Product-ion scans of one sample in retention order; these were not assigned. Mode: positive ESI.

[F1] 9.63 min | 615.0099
Product m/z, INTENSITY
615.008, 100
612.334, 2
591.320, 2
563.303, 2
506.279, 2
505.276, 2
504.270, 3
482.762, 2
475.249, 3
447.243, 4
417.216, 3
409.217, 2
402.225, 2
391.188, 4
389.206, 4
388.199, 3
375.199, 2
371.196, 2
331.174, 2
313.163, 2
175.114, 2
117.078, 4
108.073, 3

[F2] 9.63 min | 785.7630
Product m/z, INTENSITY
785.765, 100
783.424, 2
783.085, 2
769.401, 2
755.390, 2
739.395, 2
739.048, 2
737.404, 3
737.072, 4
736.745, 3
736.404, 2
732.061, 2
731.719, 2
722.086, 2
692.713, 2
653.335, 3
610.302, 2
592.318, 2
527.267, 4
490.759, 2
469.244, 2
447.727, 2
403.709, 2
389.200, 2
374.686, 2
303.146, 2
191.104, 2
177.093, 3
175.115, 2
173.077, 2
133.072, 2
117.081, 3
115.066, 2
99.069, 2

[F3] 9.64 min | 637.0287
Product m/z, INTENSITY
635.089, 54
634.362, 47
634.333, 39
622.340, 53
619.677, 62
615.334, 58
615.013, 55
614.670, 54
612.341, 36
563.312, 43
547.290, 42
524.285, 43
519.781, 38
506.273, 36
505.275, 36
493.240, 36
490.257, 68
447.245, 63
435.210, 37
432.221, 46
389.209, 100
380.202, 42
377.173, 42
375.188, 39
371.202, 39
351.185, 41
345.173, 56
331.171, 48
322.667, 36
319.138, 49
219.133, 40
197.094, 41
186.105, 48
175.115, 39
117.077, 43
115.063, 51

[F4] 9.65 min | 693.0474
Product m/z, INTENSITY
693.048, 100
690.042, 1
668.388, 1
644.695, 1
639.320, 1
637.335, 1
623.331, 1
593.313, 2
579.309, 1
521.272, 1
512.263, 1
505.276, 1
449.228, 1
447.242, 1
439.221, 1
424.222, 1
421.191, 1
410.207, 1
405.194, 1
403.704, 1
403.201, 1
389.213, 2
381.195, 1
177.092, 2
175.113, 1
133.069, 2
117.077, 2
115.063, 2

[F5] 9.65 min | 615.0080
Product m/z, INTENSITY
615.006, 100
563.313, 3
507.259, 1
505.276, 4
503.258, 2
475.754, 1
467.248, 2
447.240, 2
446.229, 2
417.212, 3
409.218, 2
405.201, 3
389.207, 2
388.191, 2
387.193, 1
380.202, 2
371.198, 3
359.181, 1
347.161, 1
331.182, 1
317.154, 1
255.131, 2
108.073, 2
99.074, 1

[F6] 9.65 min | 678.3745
Product m/z, INTENSITY
678.373, 100
676.350, 4
676.113, 5
676.009, 2
675.866, 3
675.691, 4
675.610, 5
675.353, 6
652.362, 2
651.353, 2
598.345, 2
565.297, 2
526.266, 2
519.264, 3
468.752, 2
453.242, 2
447.241, 2
439.225, 2
432.206, 2
430.236, 2
424.217, 2
419.218, 2
410.217, 2
405.199, 4
403.216, 2
361.183, 3
337.168, 2
331.168, 2
177.094, 3
157.089, 2
133.070, 2
117.077, 3
115.065, 2
99.070, 4

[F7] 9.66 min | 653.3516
Product m/z, INTENSITY
653.351, 100
651.620, 3
640.341, 3
634.690, 3
634.347, 3
632.348, 4
630.023, 4
629.678, 7
629.342, 9
621.350, 4
590.972, 3
563.299, 6
533.780, 4
526.282, 4
505.269, 5
503.260, 4
483.252, 5
448.228, 4
447.238, 4
437.228, 3
433.195, 4
418.215, 3
417.211, 4
389.206, 5
388.181, 5
371.197, 4
361.189, 4
321.154, 4
177.090, 3
175.114, 3
166.072, 3
117.079, 5
108.073, 5
103.027, 4
87.034, 3

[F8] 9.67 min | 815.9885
Product m/z, INTENSITY
815.990, 100
814.474, 4
796.474, 1
795.470, 1
771.779, 1
771.432, 2
771.104, 2
770.769, 2
756.765, 1
756.422, 1
756.094, 1
738.440, 1
737.439, 1
679.400, 2
623.376, 1
622.367, 1
621.361, 1
564.324, 1
563.326, 3
561.313, 1
506.285, 1
505.288, 2
448.256, 1
447.255, 4
445.238, 1
390.220, 1
389.216, 2
331.183, 1
313.167, 1
233.152, 1
186.110, 1
176.118, 1
175.117, 1
157.109, 1
117.079, 1
99.071, 1

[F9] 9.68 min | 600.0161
Product m/z, INTENSITY
600.014, 100
597.389, 3
593.334, 3
564.330, 2
563.323, 5
561.306, 2
535.301, 3
528.281, 2
525.319, 2
511.784, 3
511.282, 2
505.284, 5
487.282, 2
463.247, 2
447.255, 6
429.239, 2
424.233, 2
419.224, 3
409.241, 4
405.206, 2
402.214, 3
389.213, 7
371.220, 3
361.183, 3
347.168, 6
337.171, 2
313.171, 2
157.107, 2
115.067, 3
108.075, 3

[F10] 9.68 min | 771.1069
Product m/z, INTENSITY
771.108, 100
769.602, 2
768.427, 2
755.408, 2
727.374, 2
722.411, 2
707.388, 2
693.390, 2
679.408, 2
678.383, 2
651.369, 2
621.334, 2
557.302, 2
505.266, 2
491.764, 2
491.268, 2
483.264, 2
462.239, 2
454.243, 2
437.207, 2
425.229, 2
417.727, 2
411.702, 2
394.205, 2
367.183, 2
354.182, 2
349.152, 2
188.090, 2
177.095, 2
166.078, 3
133.074, 3
117.081, 3
115.066, 2
99.071, 2
89.051, 2
87.036, 2

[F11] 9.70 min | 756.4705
Product m/z, INTENSITY
756.470, 100
739.451, 2
725.430, 2
709.435, 2
709.423, 2
707.769, 3
707.440, 2
702.765, 2
702.423, 2
667.391, 2
650.407, 2
593.357, 2
579.341, 2
569.349, 2
565.339, 3
449.246, 2
447.264, 2
439.255, 3
396.228, 2
391.205, 2
388.724, 2
349.164, 2
319.164, 2
263.175, 2
235.148, 2
177.105, 2
166.084, 2
133.082, 2
117.086, 2
115.071, 2
99.076, 2
89.058, 2

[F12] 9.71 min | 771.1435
Product m/z, INTENSITY
771.144, 100
727.453, 2
727.130, 1
726.775, 2
723.460, 2
723.127, 2
722.778, 2
722.441, 2
717.102, 2
716.773, 2
693.084, 2
678.427, 3
623.364, 1
614.362, 1
607.356, 2
578.860, 2
549.330, 3
490.289, 2
484.267, 2
447.756, 2
446.259, 2
421.218, 1
388.226, 2
381.216, 2
324.168, 2
317.165, 2
316.174, 2
197.109, 2
133.082, 2
122.063, 2
117.088, 3
115.074, 2

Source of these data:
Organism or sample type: Mus musculus
Acquired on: maXis
Time: day of treatment: d3
Material: feces
Treatment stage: Treatment
Treatment: pHMO in drinking water
Method: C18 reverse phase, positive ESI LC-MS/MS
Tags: Metabolomics
